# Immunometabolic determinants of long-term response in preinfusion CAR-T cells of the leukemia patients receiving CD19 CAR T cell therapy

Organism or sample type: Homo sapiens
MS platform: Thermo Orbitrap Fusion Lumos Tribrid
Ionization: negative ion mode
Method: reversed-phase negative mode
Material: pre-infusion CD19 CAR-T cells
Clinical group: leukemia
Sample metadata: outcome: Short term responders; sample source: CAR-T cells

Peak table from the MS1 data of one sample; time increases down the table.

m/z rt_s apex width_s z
202.0931 2 5.8e5 2 -
202.0900 2 9.6e5 3 -
188.9133 2 7.7e5 4 -
232.9028 2 3.9e5 3 -
202.0962 2 3.7e5 2 -
202.0582 2 3.6e5 2 -
134.0474 15 1.8e6 49 1
132.8680 16 3.7e5 17 -
498.7844 17 3.7e5 32 -
225.8974 29 9.3e5 24 -
352.8537 39 1.0e6 21 1
116.9286 40 5.4e6 29 -
117.9287 40 6.3e5 27 1
235.9261 41 4.2e6 30 1
207.9306 41 1.9e6 24 1
145.9310 41 1.2e6 28 1
261.8509 41 5.6e5 16 1
215.8685 41 4.6e5 21 -
144.9236 42 4.5e5 15 1
275.9061 45 1.0e6 6 1
173.9263 45 5.7e5 15 -
129.9365 45 4.6e5 15 -
158.9788 45 3.7e6 7 1
389.8868 48 3.7e5 6 1
272.9591 48 1.8e6 6 1
174.9563 48 1.5e6 7 1
130.9838 48 8.5e5 7 1
288.9367 48 7.7e5 6 1
115.9209 48 6.6e5 14 1
226.9662 50 2.0e6 3 1
117.9288 50 4.9e5 2 -
202.0573 50 4.1e5 5 -
242.9437 50 3.9e5 2 -
362.9414 50 2.7e6 2 1
294.9537 50 1.5e6 3 1
566.9036 50 1.1e6 2 -
430.9288 50 1.0e6 2 -
498.9165 50 9.9e5 2 -
634.8915 50 8.8e5 2 -
439.8890 50 8.0e5 2 1
